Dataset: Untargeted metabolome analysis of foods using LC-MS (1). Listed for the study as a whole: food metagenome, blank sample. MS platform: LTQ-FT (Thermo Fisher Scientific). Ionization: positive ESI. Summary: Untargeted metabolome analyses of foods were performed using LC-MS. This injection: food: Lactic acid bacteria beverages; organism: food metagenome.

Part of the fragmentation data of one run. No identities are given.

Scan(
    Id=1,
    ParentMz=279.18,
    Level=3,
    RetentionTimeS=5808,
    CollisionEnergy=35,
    peaks=[(95.097,68),(97.127,76),(121.031,251),(123.104,171),(132.930,179),(150.880,239),(169.172,231),(183.064,327),(195.292,129),(197.227,274),(203.167,1000),(218.991,191),(220.969,869),(235.218,144),(260.978,960)]
)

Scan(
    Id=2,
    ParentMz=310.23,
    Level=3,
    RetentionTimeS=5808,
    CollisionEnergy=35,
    peaks=[(129.932,62),(141.241,214),(141.940,503),(155.097,56),(156.190,84),(170.198,243),(174.201,196),(241.977,45),(268.361,294),(282.240,1000),(292.389,264),(298.122,293)]
)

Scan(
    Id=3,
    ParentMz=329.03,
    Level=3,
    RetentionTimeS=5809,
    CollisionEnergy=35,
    peaks=[(213.051,1000),(216.865,832),(269.115,432),(273.024,170)]
)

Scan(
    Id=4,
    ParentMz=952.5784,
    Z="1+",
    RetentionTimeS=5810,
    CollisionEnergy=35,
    peaks=[(329.229,96),(373.337,36),(397.327,25),(415.253,25),(417.220,24),(477.355,92),(521.196,55),(523.310,22),(593.147,22),(639.407,31),(653.211,22),(727.225,33),(741.424,22),(743.153,54),(831.303,415),(891.523,45),(935.333,1000),(936.306,27)]
)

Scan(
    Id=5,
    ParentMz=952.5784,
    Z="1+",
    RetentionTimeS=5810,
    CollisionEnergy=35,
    peaks=[(269.097,27),(309.070,31),(311.055,48),(329.171,125),(330.330,85),(405.390,25),(417.152,53),(419.068,23),(464.474,23),(477.268,89),(478.330,46),(515.423,22),(521.435,38),(522.262,27),(628.181,33),(698.403,43),(699.063,42),(716.494,22),(727.286,29),(728.371,48),(741.441,29),(787.459,40),(831.419,257),(832.295,307),(848.327,48),(892.575,67),(935.451,281),(936.437,1000)]
)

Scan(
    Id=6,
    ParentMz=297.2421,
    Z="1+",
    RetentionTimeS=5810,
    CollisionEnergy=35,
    peaks=[(139.029,50),(196.965,92),(239.216,121),(261.135,30),(279.134,1000)]
)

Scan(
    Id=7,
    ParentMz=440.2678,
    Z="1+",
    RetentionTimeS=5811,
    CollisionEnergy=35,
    peaks=[(133.127,103),(140.969,82),(142.949,91),(170.828,105),(235.219,94),(236.906,122),(276.960,137),(281.340,164),(292.790,69),(326.347,104),(330.255,75),(339.335,289),(341.292,109),(348.941,85),(350.654,121),(351.378,81),(372.892,197),(377.171,159),(386.766,299),(404.439,148),(405.068,136),(409.448,178),(417.454,124),(421.003,113),(422.118,1000),(423.243,91),(425.489,223),(430.755,144)]
)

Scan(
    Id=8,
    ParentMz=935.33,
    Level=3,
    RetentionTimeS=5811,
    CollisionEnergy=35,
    peaks=[(356.873,300),(463.481,1000),(584.815,116),(598.806,177)]
)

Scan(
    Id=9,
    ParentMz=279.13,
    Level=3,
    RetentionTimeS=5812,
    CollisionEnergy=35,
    peaks=[(94.695,188),(96.948,262),(108.906,64),(135.228,68),(137.008,104),(146.626,47),(149.264,233),(153.095,65),(159.233,47),(168.879,103),(183.088,282),(188.997,343),(197.036,360),(203.094,91),(221.212,482),(237.142,211),(261.202,1000)]
)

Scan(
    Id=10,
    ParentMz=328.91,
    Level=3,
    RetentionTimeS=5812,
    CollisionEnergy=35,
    peaks=[(212.956,567),(216.920,392),(272.907,1000),(323.180,115)]
)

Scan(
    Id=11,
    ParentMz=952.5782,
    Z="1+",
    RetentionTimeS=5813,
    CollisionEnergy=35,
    peaks=[(314.132,24),(327.118,44),(353.175,55),(397.003,34),(419.376,21),(442.257,39),(477.457,85),(478.455,41),(485.223,42),(520.898,36),(567.298,27),(611.527,26),(654.254,34),(716.149,34),(725.717,63),(727.397,43),(728.369,44),(831.498,150),(832.456,281),(848.467,45),(891.274,21),(935.214,281),(936.481,1000)]
)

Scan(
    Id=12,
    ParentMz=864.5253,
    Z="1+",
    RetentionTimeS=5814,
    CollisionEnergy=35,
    peaks=[(251.249,22),(311.341,31),(327.167,25),(329.242,72),(353.083,24),(373.206,38),(417.195,40),(477.096,45),(520.707,60),(567.288,36),(595.174,20),(639.348,53),(655.123,58),(699.243,35),(741.002,29),(743.224,715),(759.287,25),(796.900,21),(803.310,54),(833.415,25),(847.267,1000)]
)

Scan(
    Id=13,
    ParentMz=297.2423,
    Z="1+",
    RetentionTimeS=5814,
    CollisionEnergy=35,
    peaks=[(139.001,62),(197.171,72),(239.189,139),(243.116,42),(261.089,28),(279.148,1000)]
)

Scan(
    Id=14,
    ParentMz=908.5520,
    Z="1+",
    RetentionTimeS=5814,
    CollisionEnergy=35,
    peaks=[(309.149,33),(312.257,43),(313.334,66),(355.292,68),(371.414,34),(443.330,40),(461.061,39),(477.395,41),(479.474,77),(491.708,44),(505.004,33),(522.368,47),(612.066,50),(619.574,32),(629.351,30),(684.234,39),(685.331,38),(699.686,103),(700.352,34),(743.036,76),(784.520,33),(787.327,120),(788.625,237),(789.427,343),(818.997,34),(849.260,40),(892.315,432),(893.267,1000)]
)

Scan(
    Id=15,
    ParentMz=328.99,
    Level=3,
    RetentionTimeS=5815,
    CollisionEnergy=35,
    peaks=[(156.869,158),(185.175,104),(212.967,1000),(217.002,214),(266.157,120),(268.793,140),(273.012,842)]
)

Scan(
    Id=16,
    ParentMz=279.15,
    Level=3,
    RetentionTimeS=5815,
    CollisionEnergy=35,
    peaks=[(80.795,43),(84.946,26),(94.861,38),(97.016,110),(108.859,187),(112.634,71),(119.088,28),(123.023,39),(134.896,155),(136.881,38),(139.153,29),(149.061,76),(167.065,31),(169.082,195),(170.697,29),(177.243,64),(179.128,26),(182.932,648),(184.902,29),(197.022,53),(203.173,226),(205.092,29),(221.243,836),(233.228,86),(235.398,31),(237.188,496),(243.267,196),(261.186,1000)]
)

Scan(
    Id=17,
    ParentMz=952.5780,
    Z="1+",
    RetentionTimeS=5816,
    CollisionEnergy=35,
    peaks=[(327.364,43),(330.186,41),(338.397,24),(356.954,44),(376.293,24),(441.265,47),(477.077,59),(478.134,47),(520.879,69),(596.396,30),(611.175,23),(637.227,59),(653.009,28),(655.679,36),(698.481,25),(700.215,30),(727.398,51),(728.378,40),(742.647,27),(783.312,41),(804.349,23),(831.226,154),(832.301,393),(847.484,29),(892.420,48),(935.561,509),(936.399,1000),(937.018,84)]
)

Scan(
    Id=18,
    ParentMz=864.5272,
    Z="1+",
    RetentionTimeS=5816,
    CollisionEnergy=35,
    peaks=[(329.061,109),(354.109,246),(357.415,140),(397.096,50),(419.203,125),(476.961,133),(479.560,50),(523.427,128),(637.103,72),(652.987,214),(655.322,154),(699.588,67),(715.211,73),(722.241,132),(737.120,252),(743.344,1000),(759.550,98),(803.155,66),(805.104,83),(847.147,812)]
)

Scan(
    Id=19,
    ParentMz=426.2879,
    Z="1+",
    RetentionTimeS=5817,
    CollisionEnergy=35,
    peaks=[(147.158,58),(170.958,176),(172.933,208),(201.160,54),(212.081,98),(237.082,61),(245.012,132),(262.006,78),(273.235,34),(281.339,91),(295.288,146),(297.290,105),(312.308,65),(325.985,124),(338.222,158),(339.274,41),(342.267,147),(366.214,67),(367.356,96),(384.197,89),(390.907,38),(408.221,1000),(409.223,98)]
)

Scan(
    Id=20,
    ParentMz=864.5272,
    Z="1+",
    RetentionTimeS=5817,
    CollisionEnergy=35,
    peaks=[(293.191,39),(329.238,135),(330.389,51),(355.351,79),(374.173,75),(397.471,37),(401.477,66),(464.145,32),(521.279,55),(551.081,30),(567.464,45),(592.711,50),(596.410,49),(610.388,63),(612.323,47),(621.065,36),(640.347,162),(653.414,61),(655.378,74),(656.386,72),(743.308,913),(744.389,932),(803.339,125),(821.848,39),(829.122,89),(847.091,705),(848.171,1000),(848.862,49)]
)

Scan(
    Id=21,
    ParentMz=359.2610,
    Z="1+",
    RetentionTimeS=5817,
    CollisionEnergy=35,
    peaks=[(247.313,45),(251.226,253),(253.056,24),(265.275,102),(315.328,33),(341.279,1000)]
)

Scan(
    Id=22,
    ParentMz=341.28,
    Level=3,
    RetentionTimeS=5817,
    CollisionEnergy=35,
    peaks=[(107.026,29),(109.418,25),(119.109,48),(120.988,440),(123.146,41),(135.070,79),(145.008,95),(149.106,86),(158.925,451),(162.968,106),(164.937,48),(173.106,343),(187.120,67),(204.488,77),(217.062,47),(227.171,68),(233.241,546),(235.104,29),(243.303,25),(247.308,320),(251.280,1000),(257.174,65),(273.150,81),(297.288,44),(299.756,86),(303.231,28),(313.420,58),(323.287,103)]
)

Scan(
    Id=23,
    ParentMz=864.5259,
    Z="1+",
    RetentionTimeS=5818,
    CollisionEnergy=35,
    peaks=[(311.231,53),(355.180,24),(417.207,27),(419.229,23),(477.073,52),(505.224,21),(521.184,39),(567.451,25),(593.277,30),(637.417,41),(639.212,64),(653.269,40),(655.220,34),(699.388,36),(743.385,460),(803.417,31),(847.344,1000)]
)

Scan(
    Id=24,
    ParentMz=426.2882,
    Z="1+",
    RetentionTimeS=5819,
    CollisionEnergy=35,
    peaks=[(151.082,142),(161.137,44),(187.022,79),(211.105,99),(220.919,68),(233.155,61),(239.279,88),(257.145,61),(295.283,217),(304.227,205),(316.384,128),(325.334,87),(329.782,114),(339.036,278),(347.267,40),(357.383,96),(359.007,107),(362.135,137),(365.321,92),(366.658,134),(370.146,60),(384.762,155),(391.157,96),(406.216,105),(408.031,1000),(408.967,175)]
)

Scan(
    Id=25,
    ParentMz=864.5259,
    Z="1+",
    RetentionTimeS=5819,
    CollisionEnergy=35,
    peaks=[(265.114,33),(330.337,25),(371.793,24),(374.777,28),(401.261,21),(415.091,27),(420.457,21),(477.181,58),(478.233,88),(550.666,31),(612.287,44),(638.644,50),(639.485,27),(640.257,64),(655.413,31),(696.827,29),(699.387,22),(742.492,49),(743.174,365),(744.318,411),(759.516,31),(760.308,59),(803.654,54),(804.383,70),(830.279,26),(847.313,588),(848.267,1000)]
)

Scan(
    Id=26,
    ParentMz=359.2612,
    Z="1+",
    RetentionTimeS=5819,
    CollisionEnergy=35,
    peaks=[(135.121,31),(158.899,23),(177.094,27),(186.965,48),(245.203,53),(247.205,51),(251.202,382),(265.304,177),(341.258,1000)]
)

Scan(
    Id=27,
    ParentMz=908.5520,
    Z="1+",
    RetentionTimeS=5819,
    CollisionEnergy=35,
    peaks=[(314.380,30),(326.386,31),(327.400,45),(329.311,39),(354.299,24),(357.324,41),(387.332,26),(416.992,26),(419.346,68),(442.228,27),(478.349,84),(594.430,20),(612.075,27),(612.771,35),(654.458,20),(657.700,29),(683.617,20),(684.287,23),(771.026,64),(787.043,21),(788.496,148),(789.472,244),(848.414,26),(849.845,24),(855.927,26),(875.362,45),(892.678,469),(893.527,1000)]
)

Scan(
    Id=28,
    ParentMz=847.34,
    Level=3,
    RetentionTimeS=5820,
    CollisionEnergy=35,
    peaks=[(251.492,211),(271.052,138),(312.676,154),(315.353,470),(329.562,343),(373.162,249),(398.733,343),(445.210,311),(460.575,219),(461.342,82),(477.201,219),(494.196,434),(639.447,360),(743.268,1000),(759.633,246),(798.250,105)]
)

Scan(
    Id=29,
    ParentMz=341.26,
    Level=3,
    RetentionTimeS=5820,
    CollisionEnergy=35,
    peaks=[(123.114,179),(161.169,592),(172.863,97),(187.108,124),(188.995,259),(211.044,110),(233.276,604),(239.172,138),(245.176,138),(247.611,83),(251.434,261),(297.496,231),(323.073,1000)]
)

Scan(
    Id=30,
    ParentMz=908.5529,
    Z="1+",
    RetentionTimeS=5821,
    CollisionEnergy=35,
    peaks=[(309.296,21),(312.955,38),(329.193,205),(331.020,44),(358.958,27),(403.434,70),(415.009,53),(417.188,91),(419.238,26),(441.192,34),(477.182,40),(523.190,47),(597.616,33),(639.625,40),(655.302,85),(683.469,98),(698.823,61),(743.520,65),(785.447,84),(787.359,656),(803.434,43),(847.292,75),(890.783,247),(891.428,1000)]
)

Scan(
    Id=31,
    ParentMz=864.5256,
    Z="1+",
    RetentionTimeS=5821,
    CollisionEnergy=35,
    peaks=[(329.278,30),(463.067,33),(477.319,107),(477.996,28),(521.037,47),(567.279,41),(609.060,48),(639.280,95),(654.161,26),(655.313,27),(656.550,37),(700.428,53),(725.512,30),(743.286,498),(744.302,595),(770.187,27),(806.163,26),(828.641,46),(847.265,526),(848.315,1000)]
)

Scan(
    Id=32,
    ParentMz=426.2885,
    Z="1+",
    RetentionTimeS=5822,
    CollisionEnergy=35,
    peaks=[(129.061,119),(143.065,89),(146.979,126),(177.097,126),(183.175,168),(193.117,104),(221.878,129),(233.072,97),(237.957,92),(281.120,823),(285.975,116),(294.325,190),(332.239,117),(339.292,358),(343.309,90),(354.261,251),(357.273,184),(362.781,147),(366.292,911),(374.079,87),(375.347,189),(377.204,250),(380.369,152),(381.378,136),(395.354,668),(407.729,648),(408.463,1000),(409.654,156)]
)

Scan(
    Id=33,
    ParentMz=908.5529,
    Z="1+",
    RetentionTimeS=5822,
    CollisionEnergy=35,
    peaks=[(302.295,22),(329.275,52),(330.368,93),(341.193,24),(442.364,24),(478.274,46),(479.363,136),(505.852,26),(521.127,57),(533.220,23),(568.103,23),(594.098,30),(597.338,22),(612.457,30),(627.396,27),(637.896,33),(655.682,22),(682.631,25),(684.292,33),(685.652,42),(777.541,25),(787.731,70),(788.517,177),(789.460,136),(805.211,98),(875.047,30),(892.264,274),(893.319,1000)]
)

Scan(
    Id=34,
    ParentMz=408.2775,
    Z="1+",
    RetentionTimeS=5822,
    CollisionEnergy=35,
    peaks=[(129.934,186),(136.998,224),(157.110,388),(158.072,143),(180.802,197),(193.007,137),(199.126,386),(231.171,211),(243.129,208),(251.915,189),(253.200,476),(259.171,512),(263.326,139),(265.142,588),(281.230,231),(292.322,254),(308.280,297),(334.222,137),(341.192,334),(343.279,578),(345.205,191),(349.396,335),(355.710,187),(358.871,598),(372.442,1000),(373.365,394),(377.352,507),(391.418,752)]
)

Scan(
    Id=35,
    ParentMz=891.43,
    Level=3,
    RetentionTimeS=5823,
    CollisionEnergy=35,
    peaks=[(251.234,644),(315.288,194),(375.236,504),(477.020,408),(521.468,433),(787.331,1000),(862.675,195)]
)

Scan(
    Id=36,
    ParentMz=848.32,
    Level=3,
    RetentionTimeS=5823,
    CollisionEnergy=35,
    peaks=[(251.193,138),(308.831,28),(309.508,26),(311.301,210),(327.309,48),(329.392,234),(373.027,97),(397.206,42),(401.321,31),(417.013,56),(426.919,50),(441.529,65),(459.364,55),(477.214,221),(505.948,31),(523.296,39),(548.654,24),(567.232,23),(583.193,69),(595.073,148),(638.668,96),(639.392,185),(655.580,31),(699.414,109),(742.766,153),(743.407,1000),(744.173,101),(759.390,64)]
)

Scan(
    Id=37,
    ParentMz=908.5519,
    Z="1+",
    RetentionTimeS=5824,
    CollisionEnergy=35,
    peaks=[(295.334,22),(329.207,152),(355.263,27),(373.002,23),(401.274,27),(477.285,91),(479.115,26),(520.947,68),(523.120,54),(567.379,27),(593.305,23),(609.390,28),(636.904,25),(681.292,29),(683.023,29),(697.412,25),(699.405,51),(715.497,22),(743.432,39),(787.382,737),(803.256,45),(885.844,21),(890.791,88),(891.448,1000)]
)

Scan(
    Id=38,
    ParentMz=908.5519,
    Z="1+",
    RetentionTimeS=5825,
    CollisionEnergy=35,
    peaks=[(279.067,26),(329.173,46),(353.077,28),(374.081,39),(400.835,55),(418.248,49),(432.760,30),(477.249,101),(478.198,79),(485.467,47),(508.419,37),(521.963,31),(524.265,30),(567.520,42),(594.419,27),(647.368,46),(653.099,69),(654.329,53),(655.436,32),(684.468,46),(698.268,51),(787.220,215),(788.402,507),(803.332,33),(804.473,29),(847.152,35),(891.124,395),(892.365,1000)]
)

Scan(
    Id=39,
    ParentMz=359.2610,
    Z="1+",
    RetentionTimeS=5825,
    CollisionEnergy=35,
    peaks=[(233.130,24),(247.204,51),(251.231,309),(265.272,109),(315.286,21),(323.237,25),(341.277,1000),(342.317,24)]
)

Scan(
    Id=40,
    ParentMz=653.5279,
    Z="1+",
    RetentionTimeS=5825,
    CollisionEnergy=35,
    peaks=[(205.067,48),(221.258,40),(242.900,26),(243.900,40),(248.251,35),(331.103,24),(341.170,126),(371.424,46),(383.253,55),(387.304,176),(389.350,60),(401.203,121),(405.114,53),(407.047,38),(443.737,162),(471.508,153),(491.461,47),(511.933,39),(544.803,31),(585.653,24),(597.398,40),(599.476,241),(608.085,108),(609.424,54),(619.427,50),(635.753,1000)]
)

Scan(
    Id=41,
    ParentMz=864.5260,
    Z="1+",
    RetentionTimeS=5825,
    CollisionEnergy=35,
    peaks=[(252.204,45),(327.398,37),(373.082,22),(416.388,58),(477.273,24),(478.409,35),(479.402,74),(520.889,45),(522.132,58),(552.490,22),(553.600,30),(568.105,65),(569.203,26),(640.516,59),(657.401,51),(698.853,32),(701.158,25),(743.447,118),(744.429,381),(745.290,175),(747.306,31),(760.471,55),(786.989,28),(804.408,21),(811.259,53),(831.136,41),(848.419,1000),(849.338,672)]
)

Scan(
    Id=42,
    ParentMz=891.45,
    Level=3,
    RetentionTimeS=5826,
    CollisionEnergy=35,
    peaks=[(329.379,931),(405.889,75),(419.152,201),(463.465,80),(473.838,190),(477.549,63),(485.569,190),(507.085,105),(523.293,719),(583.286,98),(655.640,144),(657.545,64),(683.287,163),(697.375,466),(725.317,92),(743.003,54),(759.477,93),(787.417,1000),(803.364,78),(807.327,59),(886.969,52)]
)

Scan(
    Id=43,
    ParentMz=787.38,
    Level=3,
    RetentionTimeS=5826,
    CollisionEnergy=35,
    peaks=[(225.274,234),(275.018,320),(353.072,385),(355.423,123),(373.376,1000),(503.706,98),(639.690,160),(683.494,671)]
)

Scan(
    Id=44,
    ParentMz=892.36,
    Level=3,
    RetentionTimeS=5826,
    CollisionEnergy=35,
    peaks=[(313.101,71),(327.412,269),(330.312,477),(374.264,214),(416.102,483),(681.363,95),(699.647,185),(743.570,212),(760.512,254),(787.294,1000),(788.377,996),(804.719,198)]
)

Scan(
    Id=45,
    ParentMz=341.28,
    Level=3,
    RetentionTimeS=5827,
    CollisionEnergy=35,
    peaks=[(120.942,384),(123.220,124),(134.933,231),(145.014,203),(146.819,89),(148.940,73),(159.069,361),(160.944,112),(173.290,84),(187.236,105),(199.090,91),(201.288,187),(229.282,86),(231.161,178),(233.226,761),(235.304,74),(241.377,91),(243.122,194),(244.303,58),(247.323,324),(251.396,1000),(253.094,70),(257.103,78),(259.374,86),(285.115,37),(296.880,84),(299.190,101),(323.324,370)]
)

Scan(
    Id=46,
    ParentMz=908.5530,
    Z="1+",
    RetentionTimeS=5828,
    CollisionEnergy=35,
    peaks=[(293.190,41),(373.186,48),(443.258,42),(447.148,36),(477.268,398),(485.434,32),(521.069,36),(523.355,64),(564.653,21),(567.401,67),(637.465,25),(698.989,52),(785.211,29),(787.374,853),(847.177,82),(891.203,1000)]
)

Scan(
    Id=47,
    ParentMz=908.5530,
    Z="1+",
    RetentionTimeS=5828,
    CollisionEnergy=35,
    peaks=[(329.140,56),(330.358,70),(373.317,52),(374.426,25),(415.391,27),(419.740,21),(441.259,20),(460.288,25),(477.313,69),(478.212,36),(521.797,39),(656.406,23),(683.350,72),(684.394,39),(700.152,60),(787.306,226),(788.426,368),(804.254,20),(848.586,34),(891.300,296),(892.309,1000)]
)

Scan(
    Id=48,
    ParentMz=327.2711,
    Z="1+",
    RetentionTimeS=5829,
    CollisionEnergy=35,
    peaks=[(128.991,29),(143.143,22),(213.082,22),(214.210,30),(228.198,54),(248.891,25),(250.260,51),(279.096,26),(292.313,73),(297.168,33),(310.190,1000)]
)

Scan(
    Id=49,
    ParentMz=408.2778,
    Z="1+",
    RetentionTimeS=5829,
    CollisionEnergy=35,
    peaks=[(128.878,176),(135.021,300),(168.968,248),(177.080,268),(299.119,93),(320.357,347),(338.217,317),(342.995,479),(348.764,129),(355.244,217),(376.948,268),(390.145,1000),(391.087,73)]
)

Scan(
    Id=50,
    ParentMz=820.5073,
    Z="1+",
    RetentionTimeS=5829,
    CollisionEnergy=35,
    peaks=[(251.051,37),(327.390,32),(357.239,34),(477.370,82),(565.296,59),(566.470,21),(595.566,89),(611.636,76),(653.414,64),(699.345,623),(715.468,24),(784.211,26),(803.134,1000),(803.879,41)]
)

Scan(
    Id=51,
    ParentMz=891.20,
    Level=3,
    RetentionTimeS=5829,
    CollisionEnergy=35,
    peaks=[(265.186,557),(699.496,1000)]
)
